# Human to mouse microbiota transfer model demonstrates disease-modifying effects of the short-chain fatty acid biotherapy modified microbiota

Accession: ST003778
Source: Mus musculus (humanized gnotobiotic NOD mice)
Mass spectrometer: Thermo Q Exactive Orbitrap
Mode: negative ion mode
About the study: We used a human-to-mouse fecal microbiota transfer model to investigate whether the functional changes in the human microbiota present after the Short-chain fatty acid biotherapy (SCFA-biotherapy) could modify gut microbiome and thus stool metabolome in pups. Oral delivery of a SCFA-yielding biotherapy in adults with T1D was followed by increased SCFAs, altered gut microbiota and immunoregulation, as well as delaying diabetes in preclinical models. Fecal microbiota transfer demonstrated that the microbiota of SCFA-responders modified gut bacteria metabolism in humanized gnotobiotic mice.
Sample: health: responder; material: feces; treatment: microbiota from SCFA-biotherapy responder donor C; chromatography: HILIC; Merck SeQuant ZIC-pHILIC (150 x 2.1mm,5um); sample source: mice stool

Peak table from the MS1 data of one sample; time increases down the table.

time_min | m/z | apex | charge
7.99 | 326.0880 | 4.1e5 | -
7.99 | 265.0711 | 4.0e5 | -
7.99 | 114.5702 | 3.1e5 | -
7.99 | 188.1291 | 2.9e5 | -
8.01 | 123.9020 | 1.1e6 | -
8.01 | 266.0896 | 8.5e5 | -
8.01 | 190.0277 | 8.1e5 | -
8.01 | 262.0859 | 8.0e5 | -
8.01 | 178.5954 | 6.1e5 | -
8.01 | 267.0870 | 4.7e5 | -
8.01 | 240.0507 | 4.5e5 | -
8.01 | 253.2171 | 3.6e5 | -
8.01 | 158.0591 | 3.0e5 | -
8.02 | 238.0354 | 2.3e6 | -
8.02 | 304.6143 | 2.3e6 | 2
8.02 | 301.0562 | 2.2e6 | -
8.02 | 328.0859 | 2.2e6 | -
8.02 | 349.0023 | 2.2e6 | -
8.02 | 299.0709 | 1.7e6 | -
8.02 | 316.0818 | 1.3e6 | 1
8.02 | 193.0981 | 1.2e6 | -
8.02 | 169.0175 | 9.0e5 | -
8.02 | 217.0913 | 8.0e5 | -
8.02 | 282.2520 | 7.4e5 | -
8.02 | 406.1982 | 5.1e5 | -
8.02 | 347.1457 | 4.8e5 | -
8.02 | 116.0504 | 4.7e5 | -
8.02 | 377.1343 | 3.7e5 | -
8.02 | 177.0405 | 3.6e5 | -
8.02 | 241.1191 | 3.2e5 | -
8.02 | 133.0506 | 3.0e5 | -
8.04 | 288.1563 | 1.5e6 | -
8.04 | 609.2642 | 8.4e5 | -
8.04 | 359.1458 | 8.3e5 | -
8.04 | 227.2016 | 7.3e5 | -
8.04 | 166.0448 | 6.9e5 | -
8.04 | 188.1122 | 4.0e5 | -
8.04 | 275.0587 | 3.1e5 | -
8.05 | 144.0453 | 2.8e6 | -
8.05 | 333.0973 | 1.5e6 | 1
8.05 | 179.0696 | 8.9e5 | -
8.05 | 595.1292 | 5.5e5 | -
8.05 | 637.3078 | 3.9e5 | -
8.05 | 289.1075 | 3.0e5 | -
8.07 | 258.1456 | 2.5e6 | -
8.07 | 272.0764 | 2.3e6 | -
8.07 | 318.1671 | 9.6e5 | -
8.07 | 293.1758 | 9.5e5 | -
8.07 | 131.0373 | 8.4e5 | -
8.07 | 221.0125 | 6.2e5 | -
8.07 | 326.1237 | 5.5e5 | -
8.07 | 513.3290 | 4.6e5 | -
8.07 | 342.1499 | 4.1e5 | -
8.07 | 154.9808 | 3.7e5 | -
8.07 | 297.5634 | 3.5e5 | -
8.07 | 282.1103 | 3.4e5 | -
8.07 | 628.3082 | 3.3e5 | -
8.07 | 94.0297 | 2.9e5 | -
8.08 | 311.0768 | 1.6e6 | -
8.08 | 186.0601 | 1.4e6 | -
8.08 | 230.0760 | 1.2e6 | -
8.08 | 199.0722 | 6.1e5 | -
8.08 | 251.0230 | 4.7e5 | -
8.08 | 633.2927 | 4.5e5 | -
8.08 | 267.0181 | 3.2e5 | -
8.08 | 371.1356 | 3.2e5 | -
8.10 | 173.9975 | 1.2e6 | -
8.10 | 313.1405 | 5.4e5 | -
8.10 | 282.0289 | 4.7e5 | -
8.10 | 172.0404 | 4.0e5 | -
8.10 | 250.0833 | 3.3e5 | -
8.10 | 117.0192 | 2.9e5 | -
8.10 | 253.1193 | 2.8e5 | -
8.11 | 190.0177 | 1.8e6 | -
8.11 | 227.0673 | 1.2e6 | -
8.11 | 297.0614 | 1.0e6 | -
8.11 | 343.1508 | 5.1e5 | -
8.11 | 179.0826 | 4.0e5 | -
8.11 | 275.0915 | 4.0e5 | -
8.11 | 413.1603 | 3.4e5 | -
8.11 | 195.0777 | 3.2e5 | -
8.11 | 371.0972 | 3.0e5 | -
8.11 | 375.1568 | 2.7e5 | -
8.13 | 184.1091 | 2.3e6 | -
8.13 | 175.0248 | 1.8e6 | -
8.13 | 364.1632 | 1.3e6 | -
8.13 | 298.5711 | 1.3e6 | -
8.13 | 152.9863 | 8.8e5 | -
8.13 | 261.0616 | 5.3e5 | -
8.13 | 351.1819 | 4.0e5 | -
8.13 | 226.1082 | 3.0e5 | -
8.13 | 384.1299 | 2.9e5 | -
8.13 | 465.2359 | 2.5e5 | -
8.13 | 176.0021 | 2.4e5 | -
8.14 | 111.0199 | 2.2e6 | -
8.14 | 206.0128 | 1.9e6 | -
8.14 | 301.0920 | 7.9e5 | -
8.14 | 245.0124 | 5.4e5 | -
8.14 | 171.0661 | 3.4e5 | -
8.14 | 388.1721 | 3.2e5 | -
8.14 | 157.0140 | 3.1e5 | -
8.14 | 381.1308 | 3.1e5 | -
8.14 | 337.1404 | 3.0e5 | -
8.14 | 209.0819 | 2.9e5 | -
8.14 | 259.1492 | 2.9e5 | -
8.14 | 267.0984 | 2.7e5 | -
8.16 | 255.0882 | 2.1e6 | -
8.16 | 675.3892 | 1.2e6 | 1
8.16 | 207.0390 | 5.9e5 | -
8.16 | 610.2328 | 4.2e5 | -
8.16 | 185.0818 | 3.7e5 | -
8.16 | 116.9345 | 2.9e5 | -
8.16 | 305.6132 | 2.8e5 | -
8.16 | 281.1137 | 2.5e5 | -
8.17 | 166.0536 | 7.9e5 | -
8.17 | 359.0966 | 4.7e5 | -
8.17 | 312.1269 | 4.5e5 | -
8.17 | 442.1938 | 4.3e5 | -
8.17 | 174.0974 | 3.6e5 | -
8.17 | 366.1671 | 3.0e5 | -
8.19 | 247.0606 | 5.6e5 | -
8.19 | 168.0302 | 5.1e5 | -
8.19 | 211.0813 | 3.7e5 | -
8.19 | 392.1824 | 3.3e5 | -
8.19 | 202.5957 | 2.5e5 | -
8.20 | 214.0720 | 2.5e6 | -
8.20 | 162.0560 | 9.7e5 | -
8.20 | 278.1151 | 8.0e5 | -
8.20 | 258.0625 | 6.5e5 | -
8.20 | 381.1919 | 6.4e5 | -
8.20 | 197.0648 | 5.9e5 | -
8.20 | 180.0303 | 5.6e5 | -
8.20 | 284.0774 | 4.6e5 | -
8.20 | 278.0675 | 4.4e5 | -
8.20 | 321.1455 | 3.8e5 | -
8.20 | 223.0721 | 3.6e5 | -
8.20 | 114.5702 | 3.5e5 | -
8.20 | 287.1258 | 3.3e5 | -
8.20 | 437.1572 | 3.0e5 | -
8.20 | 237.0881 | 2.8e5 | -
8.22 | 114.0686 | 2.4e6 | -
8.22 | 242.0669 | 2.4e6 | -
8.22 | 311.1245 | 2.3e6 | -
8.22 | 202.0719 | 1.7e6 | -
8.22 | 218.0129 | 9.6e5 | -
8.22 | 211.0281 | 7.5e5 | -
8.22 | 328.1040 | 4.1e5 | -
8.22 | 373.1143 | 3.6e5 | -
8.22 | 108.0454 | 3.5e5 | -
8.22 | 253.2173 | 2.6e5 | -
8.23 | 232.0470 | 7.4e5 | -
8.23 | 301.0359 | 5.9e5 | -
8.23 | 339.0720 | 4.5e5 | -
8.23 | 260.0774 | 4.2e5 | -
8.23 | 334.1386 | 3.9e5 | -
8.23 | 181.0982 | 3.8e5 | -
8.23 | 135.0451 | 3.3e5 | -
8.23 | 288.0824 | 3.2e5 | -
8.23 | 342.1189 | 2.8e5 | -
8.23 | 140.0352 | 2.8e5 | -
8.23 | 205.0177 | 2.6e5 | -
8.25 | 256.0939 | 5.7e5 | -
8.25 | 464.1769 | 2.9e5 | -
8.26 | 341.1473 | 2.2e6 | -
8.26 | 176.0751 | 1.9e6 | 1
8.26 | 258.0443 | 5.8e5 | -
8.26 | 152.0717 | 5.8e5 | -
8.26 | 399.0820 | 5.6e5 | -
8.26 | 166.0000 | 4.4e5 | -
8.26 | 239.0924 | 2.8e5 | -
8.26 | 178.5955 | 2.7e5 | -
8.28 | 131.0826 | 9.9e5 | -
8.28 | 222.1247 | 6.8e5 | -
8.28 | 197.0567 | 5.2e5 | -
8.28 | 259.1301 | 2.6e5 | -
8.28 | 364.1035 | 2.6e5 | -
8.30 | 145.0142 | 1.7e6 | -
8.30 | 333.1341 | 1.7e6 | -
8.30 | 253.0716 | 1.5e6 | -
8.30 | 167.0349 | 1.4e6 | -
8.30 | 258.9612 | 9.0e5 | -
8.30 | 163.0070 | 8.7e5 | -
8.30 | 333.0075 | 6.7e5 | -
8.30 | 231.0985 | 5.7e5 | -
8.30 | 271.0943 | 4.6e5 | -
8.30 | 332.0985 | 4.2e5 | -
8.30 | 331.0828 | 3.7e5 | -
8.30 | 236.0234 | 3.4e5 | -
8.30 | 109.0294 | 3.3e5 | -
8.30 | 421.1603 | 2.9e5 | -
8.30 | 195.0775 | 2.9e5 | -
8.30 | 215.1037 | 2.8e5 | -
8.30 | 127.0036 | 2.6e5 | -
8.30 | 237.0769 | 2.6e5 | -
8.31 | 372.2138 | 5.1e5 | -
8.31 | 162.0231 | 4.4e5 | -
8.31 | 292.1302 | 4.4e5 | -
8.31 | 309.1096 | 4.3e5 | -
8.31 | 403.1504 | 3.5e5 | -
8.33 | 242.1032 | 2.1e6 | -
